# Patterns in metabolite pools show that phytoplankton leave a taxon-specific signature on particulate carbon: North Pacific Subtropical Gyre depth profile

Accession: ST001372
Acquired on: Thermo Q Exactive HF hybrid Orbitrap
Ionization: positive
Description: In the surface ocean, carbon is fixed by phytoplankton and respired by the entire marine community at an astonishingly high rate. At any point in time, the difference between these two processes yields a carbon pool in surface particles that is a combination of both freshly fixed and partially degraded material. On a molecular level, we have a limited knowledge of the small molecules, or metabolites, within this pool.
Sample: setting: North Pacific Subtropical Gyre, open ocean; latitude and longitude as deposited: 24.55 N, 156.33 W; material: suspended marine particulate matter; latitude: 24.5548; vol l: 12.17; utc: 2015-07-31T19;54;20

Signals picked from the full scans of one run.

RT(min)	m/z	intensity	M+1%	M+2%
1.34	211.132	3.6e4	-	-
1.34	269.635	3.3e4	-	-
1.35	232.155	1.1e5	-	-
1.35	157.109	2.8e4	-	-
1.35	316.777	2.7e4	-	-
1.36	204.160	5.8e4	-	-
1.36	311.073	5.2e4	-	-
1.36	208.134	2.7e4	-	-
1.36	175.072	2.6e4	-	-
1.37	127.051	2.3e5	-	-
1.37	265.080	4.1e4	-	-
1.37	223.058	3.7e4	-	-
1.38	288.142	3.8e5	10	-
1.38	266.160	2.1e5	-	-
1.38	289.126	1.3e5	-	-
1.38	226.137	5.6e4	-	-
1.38	178.073	4.1e4	-	-
1.38	141.102	2.7e4	-	-
1.38	279.084	5.4e4	-	-
1.38	300.075	2.5e4	-	-
1.39	281.840	4.6e4	-	-
1.39	94.546	3.2e4	-	-
1.39	169.067	2.9e4	-	-
1.39	424.172	2.8e4	-	-
1.39	134.081	2.6e4	-	-
1.40	237.124	5.9e4	-	-
1.40	211.132	4.6e4	-	-
1.40	122.547	3.2e4	-	-
1.40	101.108	2.9e4	-	-
1.40	136.076	2.6e4	-	-
1.41	375.224	5.0e4	-	-
1.41	319.137	3.6e4	-	-
1.41	171.063	2.7e4	-	-
1.41	237.920	2.6e4	-	-
1.42	123.056	1.0e5	-	-
1.42	143.107	9.5e4	-	-
1.42	229.658	6.6e4	-	-
1.42	239.176	4.2e4	-	-
1.42	213.284	3.9e4	-	-
1.42	214.900	3.9e4	-	-
1.42	180.990	2.6e4	-	-
1.43	167.549	3.2e4	-	-
1.44	180.575	6.1e4	-	-
1.45	183.099	1.8e5	-	-
1.45	365.727	5.1e4	-	-
1.46	170.081	5.1e4	-	-
1.46	112.018	2.8e4	-	-
1.46	180.895	2.7e4	-	-
1.46	230.060	5.8e4	-	-
1.46	267.656	5.3e4	-	-
1.46	226.137	4.8e4	-	-
1.46	172.590	4.7e4	-	-
1.47	246.037	8.0e4	-	-
1.47	125.108	3.1e4	-	-
1.47	136.076	2.6e4	-	-
1.48	99.532	2.8e4	-	-
1.48	118.098	2.6e4	-	-
1.49	253.119	5.2e4	-	-
1.50	209.139	2.5e5	-	-
1.50	254.196	1.2e5	-	-
1.50	229.155	4.4e4	-	-
1.50	102.536	3.3e4	-	-
1.51	171.993	1.2e5	-	-
1.51	204.136	6.6e4	-	-
1.51	139.123	2.9e4	-	-
1.52	130.087	3.0e5	-	-
1.52	113.060	2.9e5	-	-
1.52	102.055	2.8e5	-	-
1.52	151.097	2.7e5	-	-
1.52	141.047	2.3e5	-	-
1.52	110.061	2.2e5	-	-
1.52	109.029	2.0e5	-	-
1.52	123.056	1.9e5	-	-
1.52	113.024	1.8e5	-	-
1.52	96.045	1.7e5	-	-
1.52	115.076	1.5e5	-	-
1.52	126.055	1.5e5	-	-
1.52	170.027	1.4e5	-	-
1.52	115.039	1.4e5	-	-
1.52	98.061	1.3e5	-	-
1.52	230.085	1.3e5	-	-
1.52	226.053	1.2e5	-	-
1.52	105.004	1.2e5	-	-
1.52	112.076	1.2e5	-	-
1.52	156.014	1.1e5	-	-
1.52	101.060	1.1e5	-	-
1.52	97.065	9.6e4	-	-
1.52	90.056	9.1e4	-	-
1.52	155.107	8.9e4	-	-
1.52	124.040	8.7e4	-	-
1.52	157.086	8.6e4	-	-
1.52	114.055	8.2e4	-	-
1.52	112.040	7.2e4	-	-
1.52	125.060	6.6e4	-	-
1.52	143.070	5.7e4	-	-
1.52	97.029	5.5e4	-	-
1.52	155.070	5.1e4	-	-
1.52	208.891	4.9e4	-	-
1.52	139.087	4.6e4	-	-
1.52	129.091	4.5e4	-	-
1.52	164.136	4.4e4	-	-
1.52	200.972	4.4e4	-	-
1.52	142.086	4.3e4	-	-
1.52	118.123	4.3e4	-	-
1.52	133.086	4.3e4	-	-
1.52	195.138	4.2e4	-	-
1.52	157.122	4.1e4	-	-
1.52	98.097	4.0e4	-	-
1.52	101.035	3.7e4	-	-
1.52	151.075	3.5e4	-	-
1.52	213.185	3.5e4	-	-
1.52	213.160	3.4e4	-	-
1.52	197.154	3.4e4	-	-
1.52	241.216	3.3e4	-	-
1.52	135.117	3.0e4	-	-
1.52	184.986	2.5e4	-	-
1.52	181.128	7.3e4	-	-
1.53	201.110	1.0e5	-	-
1.53	196.097	5.3e4	-	-
1.53	223.108	5.1e4	-	-
1.53	176.103	2.9e4	-	-
1.54	137.096	3.0e4	-	-
1.55	196.083	1.2e5	-	-
1.55	137.060	4.3e4	-	-
1.55	155.994	3.2e4	-	-
1.55	280.129	2.9e4	-	-
1.55	131.118	2.7e4	-	-
1.56	231.171	1.3e5	-	-
1.56	303.105	1.1e5	-	-
1.56	185.079	5.4e4	-	-
1.56	118.069	5.0e4	-	-
1.56	229.105	3.8e4	-	-
1.56	180.575	6.8e4	-	-
1.57	216.096	1.4e5	-	-
1.57	331.073	3.8e4	-	-
1.57	268.176	3.7e4	-	-
1.57	185.104	3.1e4	-	-
1.57	167.549	3.1e4	-	-
1.57	399.347	2.9e4	-	-
1.57	112.018	2.8e4	-	-
1.57	206.140	2.6e4	-	-
1.58	171.099	1.9e5	-	-
1.58	245.100	1.7e5	-	-
1.58	117.055	1.4e5	-	-
1.58	213.283	4.8e4	-	-
1.58	265.669	4.8e4	-	-
1.58	109.065	3.4e4	-	-
1.58	151.938	3.1e4	-	-
1.58	177.055	3.0e4	-	-
1.58	286.692	2.6e4	-	-
1.59	217.092	2.9e4	-	-
1.59	170.041	2.8e4	-	-
1.60	204.136	9.2e4	-	-
1.60	321.116	6.3e4	-	-
1.60	260.197	2.8e4	-	-
1.60	114.966	2.5e4	-	-
1.60	160.023	1.2e5	-	-
1.60	310.186	7.7e4	-	-
1.60	356.192	3.5e4	-	-
1.60	225.110	3.4e4	-	-
1.60	287.110	3.3e4	-	-
1.60	156.984	3.2e4	-	-
1.60	113.097	2.6e4	-	-
1.61	305.100	2.9e5	13	-
1.61	99.045	2.6e5	-	-
1.61	145.061	1.5e5	-	-
1.61	96.081	1.1e5	-	-
1.61	128.071	5.3e4	-	-
1.61	311.108	4.5e4	-	-
1.61	169.086	4.3e4	-	-
1.61	344.192	4.3e4	-	-
1.61	300.165	4.0e4	-	-
1.61	328.197	3.5e4	-	-
1.61	125.108	3.0e4	-	-
1.61	162.008	2.9e4	-	-
1.61	115.123	2.7e4	-	-
1.61	153.049	8.0e4	-	-
1.61	161.081	6.6e4	-	-
1.61	273.095	3.0e4	-	-
1.61	213.078	2.9e4	-	-
1.62	136.073	1.0e5	-	-
1.62	347.132	8.0e4	-	-
1.62	393.291	3.0e4	-	-
1.62	158.003	2.9e4	-	-
1.62	137.988	2.7e4	-	-
1.63	328.233	2.0e5	16	-
1.63	300.202	1.6e5	-	-
1.63	180.096	4.0e4	-	-
1.63	110.522	3.7e4	-	-
1.63	169.066	3.6e4	-	-
1.63	321.131	3.5e4	-	-
1.63	216.049	2.9e4	-	-
1.63	142.123	2.6e4	-	-
1.63	171.076	2.6e4	-	-
1.63	365.217	2.7e4	-	-
1.64	237.124	7.5e4	-	-
1.64	180.575	6.4e4	-	-
1.64	349.147	7.1e4	-	-
1.65	319.137	1.4e5	-	-
1.65	267.135	5.1e4	-	-
1.65	152.042	2.9e4	-	-
1.65	297.155	2.8e4	-	-
1.65	314.181	2.6e4	-	-
1.66	249.674	6.8e4	-	-
1.66	180.575	6.0e4	-	-
1.66	132.102	3.0e4	-	-
1.67	101.035	2.5e4	-	-
1.67	259.115	2.3e5	-	-
1.67	219.123	4.3e4	-	-
1.68	302.196	8.9e4	-	-
1.68	225.121	3.7e4	-	-
1.68	282.191	3.6e4	-	-
1.68	136.062	2.7e5	-	-
1.68	105.004	1.2e5	-	-
1.68	113.024	1.1e5	-	-
1.68	159.011	1.0e5	-	-
1.68	316.690	7.1e4	-	-
1.68	126.055	3.8e4	-	-
1.68	148.027	3.5e4	-	-
1.68	300.075	3.2e4	-	-
1.68	135.081	3.2e4	-	-
1.68	93.070	3.0e4	-	-
1.68	213.185	3.0e4	-	-
1.68	195.994	2.6e4	-	-
1.69	303.142	8.5e4	-	-
1.69	229.072	6.2e4	-	-
1.69	371.102	4.0e4	-	-
1.69	155.993	3.5e4	-	-
1.69	227.089	2.8e4	-	-
1.69	295.129	3.0e5	17	-
1.69	281.150	6.0e4	-	-
1.69	167.549	3.6e4	-	-
1.69	122.547	3.1e4	-	-
1.69	258.170	3.1e4	-	-
1.69	171.102	2.7e4	-	-
1.69	97.029	2.5e4	-	-
1.69	115.112	2.5e4	-	-
1.70	213.110	1.2e5	-	-
1.70	317.111	3.1e4	-	-
1.71	169.067	2.9e4	-	-
1.71	238.202	3.6e4	-	-
1.72	123.055	1.2e5	-	-
1.72	245.136	8.0e4	-	-
1.73	200.147	3.2e4	-	-
1.73	222.663	2.9e4	-	-
1.74	204.136	1.7e5	23	-
1.74	294.181	6.8e4	-	-
1.74	209.154	2.7e4	-	-
1.75	109.023	3.0e4	-	-
1.76	218.139	4.7e4	-	-
1.77	134.064	5.0e4	-	-
1.78	193.144	4.8e4	-	-
1.78	184.540	2.9e4	-	-
1.78	229.126	5.0e4	-	-
1.79	114.074	1.1e5	-	-
1.79	330.208	4.3e4	-	-
1.79	238.202	3.9e4	-	-
1.79	239.149	2.6e4	-	-
1.81	167.549	2.6e4	-	-
1.81	243.121	1.3e5	-	-
1.81	171.101	2.6e4	-	-
1.83	121.029	2.6e4	-	-
1.84	246.170	2.4e5	12	-
1.84	210.998	7.2e4	-	-
1.84	144.138	2.8e4	-	-
1.84	147.540	2.6e4	-	-
1.84	167.068	2.6e4	-	-
1.84	493.276	3.6e4	-	-
1.84	167.034	2.5e4	-	-
1.85	124.041	3.5e5	-	-
1.85	189.959	2.8e4	-	-
1.85	133.076	2.7e4	-	-
1.85	271.056	2.6e4	-	-
1.85	160.097	2.6e4	-	-
1.86	213.283	4.1e4	-	-
1.86	214.901	3.9e4	-	-
1.86	214.064	4.2e4	-	-
1.87	293.190	1.2e5	28	-
1.87	278.160	4.2e4	-	-
1.87	214.117	2.7e4	-	-
1.87	263.050	2.6e4	-	-
1.88	385.111	1.2e5	-	-
1.88	407.093	7.1e4	-	-
1.89	136.062	2.1e5	-	-
1.89	194.104	4.0e4	-	-
1.89	224.077	2.7e4	-	-
1.89	246.663	2.6e4	-	-
1.90	123.056	1.2e5	-	-
1.90	127.050	1.0e5	-	-
1.90	157.086	3.0e4	-	-
1.91	419.153	3.3e4	-	-
1.91	335.269	2.9e4	-	-
1.91	151.092	3.0e4	-	-
1.91	416.730	2.9e4	-	-
1.91	171.102	2.8e4	-	-
1.91	401.251	2.6e4	-	-
1.92	325.140	5.1e4	-	-
1.92	274.165	2.5e4	-	-
1.92	208.116	3.6e5	11	-
1.92	259.115	2.0e5	-	-
1.92	275.147	1.3e5	-	-
1.92	253.165	6.9e4	-	-
1.92	298.223	6.2e4	-	-
1.92	192.093	6.2e4	-	-
1.92	218.139	4.6e4	-	-
1.92	118.069	4.2e4	-	-
1.92	249.061	3.9e4	-	-
1.92	282.191	3.3e4	-	-
1.92	270.191	3.1e4	-	-
1.92	157.085	3.1e4	-	-
1.92	237.087	2.8e4	-	-
1.92	444.282	2.7e4	-	-
1.93	146.060	1.4e5	-	-
1.93	221.092	3.0e4	-	-
1.93	170.060	2.6e4	-	-
1.94	227.079	6.5e4	-	-
1.94	159.092	5.9e4	-	-
1.94	144.081	5.6e4	-	-
1.94	203.082	4.8e4	-	-
1.94	132.081	3.9e4	-	-
1.94	127.050	9.7e4	-	-
1.94	130.065	4.3e4	-	-
1.94	249.158	3.1e4	-	-
1.95	227.176	2.3e5	14	-
1.95	180.575	4.5e4	-	-
1.95	424.719	2.8e4	-	-
1.95	124.041	2.9e5	-	-
1.95	101.035	3.0e4	-	-
1.95	126.990	2.6e4	-	-
1.95	244.024	2.6e4	-	-
1.97	183.102	5.7e4	-	-
1.98	214.115	5.1e4	-	-
1.98	302.208	3.8e4	-	-
1.98	127.050	1.0e5	-	-
1.98	165.091	2.8e4	-	-
1.99	173.081	4.1e4	-	-
2.00	143.070	3.5e4	-	-
2.01	223.154	5.1e4	-	-
2.01	214.901	3.6e4	-	-
2.01	268.212	3.2e4	-	-
2.01	127.050	9.2e4	-	-
2.01	245.136	7.6e4	-	-
2.01	171.102	2.8e4	-	-
2.02	141.091	8.9e4	-	-
2.02	181.084	2.6e4	-	-
2.03	193.013	3.5e4	-	-
2.04	123.081	3.7e4	-	-
2.05	180.575	3.4e4	-	-
2.06	347.132	3.3e4	-	-
2.07	303.142	5.8e4	-	-
2.07	150.085	4.5e4	-	-
2.07	289.126	3.4e4	-	-
2.07	168.096	2.7e4	-	-
2.07	277.128	2.5e4	-	-
2.08	136.062	1.6e5	-	-
2.08	340.197	6.7e4	-	-
2.08	295.139	4.2e4	-	-
2.08	312.166	3.8e4	-	-
2.08	301.840	3.6e4	-	-
2.08	317.121	2.4e5	16	-
2.08	356.228	8.8e4	-	-
2.08	115.112	2.5e4	-	-
2.09	344.228	2.0e5	15	-
2.09	327.202	1.8e5	12	-
2.09	328.197	9.2e4	-	-
2.10	349.184	2.5e5	16	-
2.10	372.260	9.7e4	-	-
2.10	136.062	2.5e5	-	-
2.10	311.170	8.5e4	-	-
2.10	315.105	5.6e4	-	-
2.10	218.139	4.1e4	-	-
2.10	338.206	3.9e4	-	-
2.10	377.145	3.6e4	-	-
2.11	275.113	1.2e5	-	-
2.11	230.637	2.7e4	-	-
2.11	127.050	1.0e5	-	-
2.11	408.733	7.4e4	40	-
2.12	122.060	3.0e4	-	-
2.12	117.960	2.6e4	-	-
2.13	298.097	1.6e5	-	-
2.13	314.092	8.0e4	-	-
2.14	358.208	3.7e4	-	-
2.14	227.089	6.0e4	-	-
2.14	243.129	2.9e4	-	-
2.15	136.062	2.2e5	-	-
2.16	305.166	2.5e5	27	-
2.16	363.163	5.1e4	-	-
2.16	273.131	4.5e4	-	-
2.16	136.076	4.1e4	-	-
2.16	157.086	3.6e4	-	-
2.17	213.284	4.3e4	-	-
2.17	214.900	4.1e4	-	-
2.17	393.173	4.9e4	-	-
2.17	118.069	4.4e4	-	-
2.17	171.102	3.0e4	-	-
2.19	127.050	1.2e5	-	-
2.19	132.066	8.9e4	-	-
2.19	107.061	6.6e4	-	-
2.19	170.129	5.4e4	-	-
2.19	351.214	5.0e4	41	-
